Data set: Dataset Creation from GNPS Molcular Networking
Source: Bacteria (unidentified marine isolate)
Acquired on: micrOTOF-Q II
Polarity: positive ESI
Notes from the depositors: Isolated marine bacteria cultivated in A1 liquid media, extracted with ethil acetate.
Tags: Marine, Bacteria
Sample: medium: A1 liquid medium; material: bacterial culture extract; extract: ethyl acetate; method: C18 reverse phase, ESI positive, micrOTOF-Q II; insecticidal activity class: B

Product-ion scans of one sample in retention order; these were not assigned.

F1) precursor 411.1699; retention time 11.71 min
411.1688 <100> 409.2774 <3> 409.1498 <8> 397.3390 <1> 396.3193 <3> 393.1373 <2> 382.2989 <2> 366.2675 <1> 362.1064 <1> 335.0946 <1> 271.1100 <1> 173.0616 <6> 156.0762 <3> 145.0647 <2> 133.0893 <1> 117.0618 <1> 115.0555 <1> 98.0922 <16>

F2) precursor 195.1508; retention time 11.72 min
153.1010 <32> 150.9910 <15> 135.0947 <31> 133.0766 <27> 132.0671 <15> 123.1187 <18> 122.0911 <17> 121.0740 <100> 119.0563 <26> 118.0557 <18> 115.0615 <14> 109.0704 <14> 108.0738 <25> 107.0618 <54> 106.0588 <20> 94.0566 <14> 93.0556 <34> 91.0473 <17>

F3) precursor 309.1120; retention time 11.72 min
307.2475 <10> 293.1494 <22> 291.0959 <17> 290.0763 <100> 281.0733 <11> 277.0615 <9> 264.1423 <10> 263.0714 <10> 262.0885 <39> 252.0449 <11> 250.0875 <10> 154.0272 <10> 123.0196 <11> 120.0453 <26> 109.0583 <8> 107.0776 <7> 106.0556 <8> 94.0575 <8>

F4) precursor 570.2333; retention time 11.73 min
570.2281 <100> 568.1987 <18> 567.2635 <18> 555.1714 <12> 553.1528 <13> 503.1752 <39> 502.1720 <83> 434.2080 <9> 405.3264 <8> 361.1306 <8> 354.1045 <24> 353.1009 <53> 332.1909 <7> 288.1100 <9> 286.1102 <8> 284.1015 <8> 173.0662 <12> 152.0782 <7>

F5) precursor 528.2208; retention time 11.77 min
528.2140 <31> 526.3790 <3> 462.1606 <5> 461.1646 <28> 460.1601 <100> 458.1525 <2> 442.1469 <4> 396.1218 <2> 382.1175 <4> 373.1099 <2> 372.1344 <6> 353.1022 <3> 297.0705 <5> 293.0798 <4> 286.0814 <2> 285.0699 <3> 265.0872 <9> 251.0703 <2>

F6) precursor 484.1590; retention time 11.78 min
482.1871 <59> 481.2003 <25> 467.1665 <25> 466.1523 <24> 465.1240 <44> 451.1478 <34> 442.1308 <35> 435.1178 <24> 395.0543 <26> 385.1221 <30> 377.0840 <45> 362.0222 <24> 354.0973 <24> 353.1168 <51> 314.0811 <26> 303.1891 <24> 277.1209 <28> 173.0566 <100>

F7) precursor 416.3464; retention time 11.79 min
416.3486 <44> 414.3347 <100> 414.1503 <1> 398.3119 <1> 396.3208 <2> 383.3136 <1> 382.3089 <3> 105.0658 <1> 98.0934 <14>

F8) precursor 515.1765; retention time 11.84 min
515.1752 <66> 513.1990 <85> 497.1801 <35> 496.1819 <74> 481.1354 <39> 470.2168 <38> 396.3267 <74> 361.1187 <35> 357.1120 <48> 353.1057 <97> 337.0841 <36> 298.0848 <43> 297.0907 <100> 288.0838 <53> 258.1065 <34> 257.0905 <70> 256.0925 <62> 121.0583 <36>

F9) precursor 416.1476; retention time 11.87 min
416.1486 <70> 414.3338 <100> 398.3322 <4> 398.1408 <5> 397.3229 <7> 396.3231 <23> 386.1412 <5> 354.1435 <6> 352.1301 <5> 338.1161 <3> 336.1350 <8> 335.1277 <2> 334.1231 <2> 302.0988 <3> 292.1183 <2> 201.0515 <3> 173.0629 <11> 98.0918 <10>

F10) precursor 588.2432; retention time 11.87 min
588.2415 <100> 586.2265 <2> 528.2271 <4> 520.1968 <5> 461.1733 <3> 460.1568 <12> 442.1596 <4> 382.1288 <4> 354.1043 <8> 353.1049 <24> 311.0850 <9> 307.0934 <4> 284.0952 <3> 269.0976 <3> 267.0996 <2> 265.0804 <6> 150.0764 <5> 107.0494 <2>

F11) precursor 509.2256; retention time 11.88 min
509.2255 <100> 507.2950 <2> 507.1653 <6> 492.2052 <6> 491.2176 <14> 467.1701 <2> 459.1847 <11> 411.0881 <2> 407.1458 <2> 375.1228 <3> 341.0999 <2> 294.1570 <3> 293.1476 <12> 279.0598 <2> 267.1689 <6> 173.0568 <3> 121.0577 <2> 111.0543 <6>

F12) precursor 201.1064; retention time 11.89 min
201.1103 <16> 156.0698 <9> 133.0676 <12> 131.0451 <12> 130.0511 <13> 129.0438 <16> 120.0445 <49> 119.0443 <28> 118.0479 <13> 115.0529 <43> 107.0456 <100> 105.0290 <15> 104.0526 <9> 103.0514 <31> 102.0392 <14> 92.0519 <9> 91.0484 <33> 89.0383 <10>

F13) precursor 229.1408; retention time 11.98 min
160.0562 <2> 146.0748 <1> 135.0898 <4> 131.0578 <1> 124.0995 <3> 123.0901 <33> 122.0818 <77> 121.0740 <50> 115.0555 <1> 111.0537 <1> 108.0547 <15> 107.0507 <100> 106.9398 <1> 105.9625 <1> 104.0494 <4> 103.0582 <2> 95.0583 <6> 94.0616 <10>

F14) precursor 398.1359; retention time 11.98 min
398.1347 <19> 396.3257 <100> 381.3011 <1> 380.2939 <3> 356.1191 <1> 341.0922 <3> 340.0951 <10> 338.1119 <2> 337.2699 <1> 337.1085 <1> 325.2727 <1> 314.1116 <2> 312.1000 <4> 154.0643 <1>

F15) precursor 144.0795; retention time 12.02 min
118.0694 <100> 113.0475 <49> 112.0412 <20>

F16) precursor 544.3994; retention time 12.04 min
544.3957 <100> 542.3643 <2> 542.2371 <2> 529.3515 <1> 529.1857 <2> 426.1291 <1> 399.4702 <1> 399.3401 <10> 398.3412 <34> 389.1382 <1> 380.3293 <1> 377.1049 <1> 351.1000 <1> 312.1137 <1> 306.0848 <1> 278.0741 <2> 169.0740 <1> 98.0910 <5>

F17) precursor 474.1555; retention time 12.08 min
472.3340 <5> 472.1572 <12> 459.2278 <6> 457.1501 <7> 456.1407 <11> 439.1408 <8> 428.3055 <6> 427.1347 <4> 412.0935 <5> 314.1433 <6> 299.0985 <4> 298.0753 <20> 297.0739 <100> 280.0854 <4> 277.0768 <5> 173.0808 <8> 130.0617 <9> 117.0713 <5>

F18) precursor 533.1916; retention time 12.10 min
533.1986 <41> 531.2698 <15> 531.1490 <12> 519.1703 <15> 517.1568 <11> 516.1930 <25> 492.1745 <44> 491.1839 <100> 473.1556 <13> 454.1671 <11> 445.1304 <11> 361.1126 <13> 353.0962 <37> 318.0943 <14> 174.0561 <14> 173.0587 <24> 145.0647 <15> 121.0618 <11>

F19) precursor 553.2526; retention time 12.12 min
553.2498 <100> 551.3668 <9> 551.1984 <8> 550.2053 <8> 537.2605 <4> 536.1656 <4> 535.1652 <5> 426.0644 <4> 408.1116 <4> 406.1179 <5> 381.1526 <4> 328.0969 <4> 325.0516 <4> 312.1186 <4> 295.1187 <4> 281.0817 <7> 256.1005 <4> 146.0586 <6>

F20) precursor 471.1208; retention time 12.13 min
469.1679 <47> 454.1622 <30> 453.1125 <29> 430.1193 <29> 429.1225 <41> 411.1011 <100> 394.0804 <31> 391.0965 <25> 378.1469 <33> 364.2987 <68> 353.1052 <29> 347.1196 <41> 346.1588 <26> 327.1041 <31> 303.1623 <27> 297.0722 <77> 272.0986 <25> 173.0659 <39>

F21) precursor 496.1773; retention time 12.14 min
494.2190 <56> 494.1217 <100> 480.1742 <67> 479.2538 <41> 429.1058 <44> 406.1169 <48> 366.1323 <38> 360.1320 <44> 354.1126 <49> 353.1018 <38> 300.0631 <38> 293.1001 <47> 283.0830 <53> 275.0697 <62> 267.1040 <49> 173.0772 <62> 130.0603 <86> 107.0616 <78>

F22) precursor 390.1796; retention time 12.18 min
388.1775 <8> 370.1443 <13> 358.1380 <8> 356.1190 <24> 355.0799 <7> 339.1547 <7> 331.0944 <7> 313.1143 <15> 312.1269 <7> 296.1861 <6> 296.1118 <10> 288.0724 <6> 285.1381 <23> 284.1452 <100> 177.1217 <7> 130.0665 <10> 119.0847 <7> 107.0493 <40>

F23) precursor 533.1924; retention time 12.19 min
533.1878 <37> 531.1771 <38> 514.1563 <20> 498.2210 <17> 493.1845 <21> 491.1846 <100> 474.1732 <17> 473.1539 <22> 390.1308 <16> 382.0958 <20> 354.1174 <21> 323.1104 <16> 301.1180 <21> 297.0648 <19> 289.0977 <16> 284.1383 <15> 173.0621 <19> 158.0588 <16>

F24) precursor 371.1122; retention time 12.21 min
369.2689 <12> 353.1106 <26> 311.1037 <12> 310.1208 <28> 309.1105 <100> 307.0981 <8> 294.0842 <13> 293.0768 <33> 201.0515 <27> 173.0686 <65> 172.0522 <9> 145.0728 <14> 117.0645 <9> 115.0492 <23> 109.0653 <9> 106.0582 <8> 103.0536 <10> 91.0526 <7>

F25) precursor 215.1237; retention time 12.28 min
157.0825 <14> 156.0770 <32> 155.0624 <20> 154.0441 <10> 144.0669 <10> 130.0706 <24> 129.0593 <29> 128.0577 <100> 117.0486 <20> 116.0514 <26> 115.0531 <21> 107.0525 <11> 105.0702 <21> 104.0708 <11> 103.0509 <41> 102.0418 <23> 96.0622 <12> 85.0031 <14>

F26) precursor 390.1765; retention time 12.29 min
388.1648 <8> 371.2484 <9> 371.1244 <5> 353.0925 <5> 344.1125 <7> 339.0876 <5> 330.1014 <5> 329.1015 <9> 286.1299 <7> 285.1265 <12> 284.1347 <100> 282.0938 <5> 274.0093 <5> 131.0802 <7> 130.0632 <34> 115.0813 <5> 107.0481 <34> 103.0469 <5>

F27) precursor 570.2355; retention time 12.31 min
570.2326 <100> 568.2051 <3> 538.1783 <2> 537.1837 <4> 504.1725 <4> 503.1742 <22> 502.1705 <89> 484.1645 <6> 383.1400 <2> 382.1330 <6> 353.1002 <8> 302.1274 <7> 297.0855 <2> 293.0775 <2> 285.1248 <2> 284.1148 <11> 267.0965 <3> 256.1148 <3>

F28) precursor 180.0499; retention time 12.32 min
180.0470 <100> 165.0268 <37> 137.0013 <21> 136.0208 <57> 133.0380 <16> 119.0499 <13> 118.0589 <13> 116.0341 <13> 109.0103 <53> 106.0672 <15> 105.0667 <45> 104.0526 <25> 103.0509 <36> 102.0444 <21> 98.0163 <13> 91.0498 <30> 90.0420 <18> 89.0310 <13>

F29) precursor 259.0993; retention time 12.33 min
230.7496 <3> 201.0547 <15> 174.0635 <10> 173.0592 <94> 172.0519 <3> 155.0587 <8> 145.0638 <69> 144.0598 <12> 131.0468 <6> 128.0554 <4> 127.0519 <5> 117.0688 <34> 116.0562 <14> 115.0538 <100> 106.0360 <7> 105.0331 <36> 103.0507 <22> 91.0506 <16>

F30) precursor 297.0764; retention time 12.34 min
295.1801 <100> 295.0742 <70> 282.1895 <25> 282.1154 <31> 281.0379 <42> 280.1350 <42> 279.0973 <46> 277.1847 <42> 272.1075 <34> 271.1135 <41> 267.1564 <36> 173.0524 <31> 130.0659 <34> 129.0528 <34> 121.0884 <35> 112.0376 <41> 105.0663 <41> 93.0528 <54>

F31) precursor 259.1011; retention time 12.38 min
202.0585 <6> 201.0591 <25> 174.0632 <11> 173.0604 <88> 155.0583 <9> 146.0682 <12> 145.0635 <89> 144.0591 <18> 131.0419 <9> 127.0490 <7> 118.0671 <7> 117.0683 <28> 116.0618 <8> 115.0527 <100> 105.0336 <44> 103.0507 <24> 102.0465 <6> 91.0483 <14>

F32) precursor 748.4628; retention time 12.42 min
748.4628 <100> 745.3137 <2> 744.5026 <1> 603.4068 <2> 602.3969 <3> 466.1454 <2> 461.1466 <2> 457.0862 <1> 441.1251 <2> 409.1959 <2> 402.0115 <1> 370.1221 <1> 363.0840 <2> 346.1277 <1> 327.0923 <1> 299.0850 <2> 298.1117 <1> 173.0553 <2>

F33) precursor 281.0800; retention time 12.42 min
281.0797 <100> 279.0772 <24> 268.1127 <11> 265.1266 <11> 264.1352 <32> 261.0733 <11> 247.2182 <18> 196.0571 <14> 145.0684 <13> 137.0889 <15> 131.0415 <25> 125.0519 <15> 122.0521 <15> 119.0866 <13> 115.0548 <26> 103.0528 <29> 97.0720 <13> 96.0493 <13>

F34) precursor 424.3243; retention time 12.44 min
422.1995 <76> 408.1418 <30> 406.2978 <100> 406.1601 <44> 393.0626 <28> 388.2815 <39> 337.1446 <45> 335.2392 <37> 322.0791 <27> 300.0734 <31> 297.0976 <33> 292.1217 <32> 267.0662 <31> 258.1280 <29> 136.1135 <36> 134.0941 <35> 131.0714 <34> 115.0553 <30>

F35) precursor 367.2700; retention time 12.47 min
365.1984 <98> 354.1884 <57> 352.1369 <66> 342.0856 <54> 325.1010 <57> 308.1205 <66> 306.1139 <88> 303.9888 <49> 303.1048 <60> 293.1964 <53> 253.0873 <53> 146.0738 <58> 122.0235 <100> 110.0616 <49> 108.0444 <56> 107.0378 <53> 105.0502 <49> 104.0518 <52>

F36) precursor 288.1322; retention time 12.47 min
274.1277 <45> 272.1234 <33> 271.1575 <68> 270.2244 <51> 270.1077 <43> 269.1555 <44> 258.1653 <34> 255.1760 <28> 155.0481 <29> 141.0662 <59> 130.0542 <57> 126.0888 <46> 121.0552 <49> 120.0383 <26> 119.0435 <45> 118.0596 <100> 98.0927 <74> 94.0585 <50>

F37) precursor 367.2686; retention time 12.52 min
353.6581 <28> 351.1442 <32> 350.0934 <50> 339.1999 <29> 336.1814 <27> 333.2279 <100> 333.0655 <75> 319.0625 <36> 299.2477 <29> 275.0775 <50> 273.0927 <29> 264.0674 <29> 180.8196 <26> 133.0823 <27> 129.0562 <40> 119.0474 <32> 107.0457 <24> 99.0440 <25>

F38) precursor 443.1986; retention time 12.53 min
441.2028 <26> 427.2930 <12> 425.1191 <12> 415.2855 <23> 398.3506 <19> 381.3304 <13> 380.3260 <21> 374.1680 <14> 371.1646 <27> 370.1448 <100> 353.1521 <14> 352.1301 <33> 342.1515 <12> 329.1141 <12> 297.0789 <12> 293.0996 <15> 287.1075 <12> 260.0951 <12>

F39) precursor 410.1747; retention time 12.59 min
410.1716 <31> 408.2844 <8> 392.1120 <2> 378.2238 <2> 378.1005 <8> 377.1024 <100> 359.1042 <4> 350.1727 <2> 349.1205 <2> 342.0452 <2> 335.0928 <4> 333.1167 <4> 292.1512 <2> 289.1024 <2> 279.0876 <2> 173.0644 <4> 135.0410 <4> 98.0928 <3>

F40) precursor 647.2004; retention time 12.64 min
647.2090 <100> 645.2369 <8> 644.2935 <8> 630.2555 <9> 629.2390 <7> 615.2104 <7> 611.1717 <7> 605.2634 <7> 556.1476 <7> 384.1693 <9> 376.1477 <7> 375.1437 <9> 372.1240 <9> 364.1177 <8> 315.0816 <8> 310.1121 <10> 267.0795 <7> 265.0656 <7>

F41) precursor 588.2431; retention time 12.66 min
588.2416 <100> 528.2328 <6> 521.1797 <12> 520.1840 <29> 503.1629 <7> 502.1733 <5> 460.1576 <9> 442.1497 <6> 382.1193 <7> 354.1064 <8> 353.0990 <65> 345.1213 <9> 330.1575 <17> 267.1088 <8> 265.0863 <5> 263.0994 <5> 262.0906 <22> 107.0533 <6>

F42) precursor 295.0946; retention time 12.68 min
295.0944 <100> 280.0674 <10> 279.0778 <11> 278.0826 <47> 277.1752 <7> 268.0963 <8> 267.0972 <6> 197.1096 <5> 145.0603 <7> 144.0683 <8> 136.0151 <5> 131.0502 <5> 115.0781 <6> 105.0804 <6> 104.0505 <6> 103.0551 <18> 102.0396 <7> 46.0481 <5>

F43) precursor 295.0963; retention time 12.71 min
295.0928 <100> 279.0966 <12> 278.0781 <44> 277.0715 <6> 276.0807 <5> 274.2183 <5> 267.0984 <5> 258.1650 <6> 249.0782 <6> 122.0598 <5> 120.0919 <5> 119.0866 <6> 117.0582 <9> 109.0586 <6> 108.0733 <7> 103.0491 <28> 101.0569 <5> 91.0444 <9>

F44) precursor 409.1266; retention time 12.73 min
394.2733 <4> 392.1384 <3> 391.1212 <7> 379.1347 <3> 351.1095 <5> 349.1159 <4> 332.1196 <4> 331.1430 <3> 302.1472 <13> 299.0827 <4> 298.0829 <16> 297.0769 <100> 275.0919 <3> 267.1039 <5> 173.0564 <5> 130.0615 <5> 107.0424 <4> 106.0554 <4>

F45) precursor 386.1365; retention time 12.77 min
386.1373 <100> 384.3021 <1> 370.1312 <1> 368.2598 <1> 368.1302 <5> 367.2648 <11> 350.1111 <2> 349.1045 <1> 325.1046 <4> 309.2293 <1> 296.1011 <1> 295.0992 <2> 284.1126 <1> 275.1045 <1> 144.0625 <1> 129.0687 <2> 118.0880 <1> 117.0867 <9>

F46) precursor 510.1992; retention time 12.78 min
510.1988 <100> 508.1944 <7> 507.2920 <7> 495.1680 <6> 494.1393 <9> 492.1904 <14> 398.1446 <5> 368.1555 <6> 358.1307 <10> 340.0884 <8> 338.1200 <10> 336.1414 <6> 333.0933 <6> 313.1089 <5> 308.7963 <6> 307.0967 <5> 269.1276 <6> 173.0683 <13>

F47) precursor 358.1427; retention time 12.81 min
358.1412 <100> 340.1306 <2> 325.1044 <1> 324.1060 <2> 322.1328 <1> 308.0979 <1> 307.1056 <1> 297.0940 <2> 295.0950 <1> 201.0564 <2> 174.0606 <2> 173.0613 <14> 158.0979 <3> 157.0847 <3> 146.0702 <1> 145.0645 <2> 115.0518 <2> 105.0288 <2>

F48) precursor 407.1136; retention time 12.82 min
405.2179 <9> 405.0285 <6> 391.0853 <15> 387.2295 <12> 367.1401 <17> 361.1116 <7> 351.2243 <7> 301.0616 <7> 298.0766 <10> 297.0771 <100> 285.0667 <9> 279.0580 <15> 269.2068 <6> 201.0649 <11> 173.0547 <13> 130.0631 <10> 113.0690 <6> 105.0690 <8>

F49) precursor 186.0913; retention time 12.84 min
158.0931 <41> 144.0727 <16> 142.0715 <14> 130.0540 <12> 129.0510 <54> 128.0582 <43> 120.0370 <14> 119.0488 <27> 117.0571 <10> 116.9681 <15> 115.0481 <13> 113.0265 <11> 111.0432 <15> 110.0545 <24> 103.9288 <8> 103.0471 <27> 102.0425 <100> 97.0076 <14>

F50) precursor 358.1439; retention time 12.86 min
358.1425 <100> 340.1346 <2> 325.1047 <1> 324.1025 <1> 322.1224 <1> 321.1179 <1> 307.0926 <1> 201.0552 <3> 174.0661 <4> 173.0612 <28> 158.0955 <4> 157.0875 <5> 156.0810 <2> 145.0631 <5> 131.0473 <1> 117.0675 <1> 116.0557 <1> 115.0521 <3>

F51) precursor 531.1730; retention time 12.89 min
454.1197 <21> 437.1568 <26> 398.3336 <21> 396.1097 <20> 367.1129 <20> 366.1082 <18> 364.1095 <19> 340.0980 <18> 326.0749 <23> 325.0728 <100> 313.0569 <25> 302.1220 <32> 297.0811 <66> 289.0706 <17> 259.0821 <28> 174.0565 <19> 123.0426 <21> 114.0682 <18>

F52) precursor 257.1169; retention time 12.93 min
255.1643 <12> 212.0974 <9> 201.0495 <22> 176.0846 <11> 174.9314 <9> 173.0613 <24> 147.0644 <11> 145.0662 <49> 144.0535 <26> 128.0532 <13> 119.0507 <10> 117.0710 <53> 116.0546 <13> 115.0516 <100> 105.0319 <33> 103.0549 <18> 96.0604 <12> 91.0480 <23>

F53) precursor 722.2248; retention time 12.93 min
720.2667 <5> 508.1673 <5> 449.1236 <7> 399.3378 <11> 398.3499 <21> 383.0972 <6> 371.1340 <21> 370.1269 <100> 358.1512 <5> 354.0955 <6> 353.1051 <38> 312.1073 <5> 311.0955 <5> 293.0775 <18> 267.0940 <8> 266.0884 <11> 265.0865 <6> 201.0557 <6>

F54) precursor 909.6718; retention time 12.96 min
401.3449 <9> 400.3482 <43> 399.3428 <100> 399.0047 <1> 398.3404 <67> 397.9404 <1>

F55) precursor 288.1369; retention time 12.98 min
286.1962 <8> 286.0229 <11> 284.8376 <4> 273.1157 <11> 271.0635 <13> 260.1070 <17> 239.7464 <10> 147.1108 <15> 133.0118 <8> 130.0596 <5> 126.0669 <27> 125.0685 <100> 119.0770 <12> 111.0731 <8> 105.0717 <14> 103.9718 <6> 95.0554 <4> 91.0178 <10>

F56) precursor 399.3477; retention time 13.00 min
399.3459 <100> 397.3289 <3> 382.3085 <6> 159.1148 <9> 157.0996 <10> 150.1257 <3> 147.1146 <6> 145.0997 <6> 133.0987 <8> 131.0827 <5> 126.1252 <17> 121.0985 <4> 119.0825 <4> 109.0996 <4> 107.0825 <4> 105.0671 <4> 99.0956 <9> 98.0944 <71>

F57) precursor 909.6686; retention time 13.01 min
401.3479 <5> 400.3465 <42> 399.3433 <100> 398.3400 <62>

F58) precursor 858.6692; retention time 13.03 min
614.2668 <2> 529.1725 <3> 467.1503 <2> 465.1170 <3> 456.0825 <3> 452.1218 <4> 451.3246 <3> 444.2848 <2> 432.0358 <3> 400.3530 <19> 399.3460 <80> 398.3358 <100> 398.1323 <2> 389.1904 <3> 362.2049 <3> 346.1015 <2> 309.0696 <2> 294.1534 <3>

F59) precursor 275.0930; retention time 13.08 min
260.9319 <11> 259.1739 <47> 257.9950 <14> 257.1177 <64> 187.0644 <51> 173.0440 <64> 144.0658 <44> 128.0611 <45> 121.0846 <53> 117.0647 <99> 116.0575 <47> 115.0494 <82> 108.0657 <56> 103.0550 <100> 99.8818 <15>

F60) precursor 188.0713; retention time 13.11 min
188.0717 <13> 160.0737 <6> 145.0526 <3> 133.0538 <7> 130.0602 <17> 129.0532 <45> 128.0487 <28> 118.0590 <5> 117.0559 <47> 116.0531 <3> 115.0607 <3> 104.0461 <3> 103.0452 <24> 102.0435 <100> 101.0322 <3> 91.0434 <2> 90.0421 <3> 89.0341 <3>

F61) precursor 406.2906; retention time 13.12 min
389.2793 <20> 388.2836 <20> 387.2611 <7> 372.2615 <11> 371.2528 <26> 370.2710 <59> 354.2434 <20> 353.2495 <100> 352.2658 <51> 351.2360 <8> 336.2383 <15> 335.2347 <90> 317.2262 <17> 307.2380 <21> 297.0701 <25> 291.2043 <8> 288.0894 <8> 130.0676 <8>

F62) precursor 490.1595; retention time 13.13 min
490.1655 <100> 488.2064 <2> 446.0362 <2> 428.1409 <3> 414.1712 <2> 397.4689 <2> 347.0964 <2> 323.0842 <2> 297.0736 <2> 290.1178 <13> 289.0301 <2> 288.1039 <3> 276.0812 <2> 275.0754 <4> 274.0800 <12> 137.0448 <2> 107.0868 <2> 105.0586 <2>

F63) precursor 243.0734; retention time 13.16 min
201.0447 <15> 174.0553 <22> 173.0563 <73> 145.0864 <12> 144.0813 <22> 143.0713 <10> 130.0381 <21> 129.0276 <14> 117.1016 <13> 116.0546 <19> 115.9811 <4> 115.0498 <100> 105.0561 <20> 104.0499 <18> 103.0547 <13> 97.0568 <19> 91.0561 <13> 89.0526 <22>

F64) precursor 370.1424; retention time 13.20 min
370.1451 <100> 355.1130 <16> 353.1249 <5> 352.1327 <22> 351.1307 <3> 350.1085 <3> 337.1110 <15> 335.1196 <5> 334.1306 <3> 333.1128 <3> 323.0880 <2> 309.1030 <5> 300.2236 <2> 291.0995 <2> 281.0668 <3> 173.0589 <4> 170.0998 <4> 158.0644 <2>

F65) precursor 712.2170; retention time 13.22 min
712.2140 <100> 710.2036 <9> 454.1226 <12> 448.0467 <8> 436.1187 <9> 398.3316 <25> 377.1152 <13> 371.1421 <9> 370.1414 <16> 363.0795 <16> 357.0951 <8> 355.1219 <33> 352.1488 <12> 340.0929 <8> 313.1009 <11> 312.0970 <8> 297.0746 <9> 279.1051 <10>

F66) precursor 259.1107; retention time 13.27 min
257.1100 <25> 201.0639 <14> 173.0625 <70> 145.0603 <24> 144.1057 <18> 131.0594 <20> 129.0590 <27> 128.0596 <46> 120.0632 <22> 117.0715 <36> 116.0568 <33> 115.0523 <100> 107.0562 <23> 105.0334 <54> 103.0515 <72> 102.0450 <29> 92.0599 <15> 91.0507 <46>

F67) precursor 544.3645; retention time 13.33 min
542.3015 <53> 542.1809 <66> 527.3626 <40> 526.1710 <30> 524.1934 <29> 510.3342 <33> 509.3289 <100> 480.1512 <31> 440.1361 <37> 421.1445 <26> 409.0881 <33> 403.1308 <29> 347.0889 <27> 333.2146 <69> 297.0696 <55> 292.1278 <51> 282.0918 <28> 111.1146 <42>

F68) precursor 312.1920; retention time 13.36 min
295.1747 <18> 295.0899 <29> 294.1831 <100> 281.0454 <42> 276.1925 <10> 180.9094 <11> 173.0591 <16> 172.0721 <49> 144.0837 <39> 143.0911 <12> 130.0674 <10> 121.0261 <13> 120.0734 <11> 115.0537 <26> 111.1092 <11> 103.0546 <13> 101.0554 <10> 96.0856 <13>

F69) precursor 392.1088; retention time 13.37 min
390.2605 <6> 375.1018 <7> 374.1067 <6> 333.1189 <9> 309.0994 <5> 303.2382 <6> 299.0887 <12> 298.0787 <9> 297.0726 <100> 288.1424 <6> 285.0789 <14> 281.0866 <6> 277.0876 <9> 269.0924 <8> 201.0656 <9> 173.0600 <7> 110.1116 <5> 108.0407 <24>

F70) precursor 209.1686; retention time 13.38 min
191.1570 <14> 164.0152 <14> 153.0487 <16> 141.8585 <6> 140.0438 <42> 139.0493 <16> 134.9545 <7> 122.0842 <18> 121.0773 <31> 119.0549 <17> 115.0525 <100> 114.0845 <12> 111.0882 <15> 107.0576 <13> 106.0603 <22> 105.0617 <38> 103.0423 <9> 95.0291 <18>

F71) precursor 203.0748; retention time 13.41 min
201.1013 <19> 146.0914 <17> 145.0624 <38> 131.0470 <26> 130.0633 <17> 122.0656 <15> 120.0984 <5> 120.0097 <14> 117.0672 <17> 116.0608 <24> 115.9077 <11> 115.0484 <100> 108.0584 <15> 106.0345 <56> 105.0367 <28> 103.0508 <34> 92.0176 <29> 91.0549 <12>

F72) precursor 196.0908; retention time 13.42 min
140.0459 <13> 134.9993 <2> 129.0547 <14> 121.0640 <13> 117.0517 <100> 116.0509 <16> 115.0506 <46> 112.0718 <14> 109.0567 <21> 108.0691 <15> 103.0397 <16> 98.0552 <24> 96.0434 <13> 46.9879 <12>

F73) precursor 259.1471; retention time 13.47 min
259.1442 <100> 173.0574 <26> 155.0543 <5> 145.0640 <31> 144.0562 <6> 139.0875 <8> 135.0419 <3> 122.0777 <12> 121.0738 <13> 117.0722 <10> 116.0541 <11> 115.0551 <41> 108.0624 <4> 106.0429 <3> 105.0316 <19> 103.0506 <13> 95.0423 <5> 91.0468 <9>

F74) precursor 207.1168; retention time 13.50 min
174.8296 <8> 148.0764 <43> 131.0586 <21> 130.0661 <100> 120.0780 <13> 118.0635 <17> 114.0481 <35> 110.8831 <9> 109.0795 <14> 108.0654 <19> 107.0482 <15> 106.0614 <56> 105.0574 <54> 103.9398 <10> 103.0520 <45> 94.0617 <13> 92.0535 <18> 91.0450 <20>
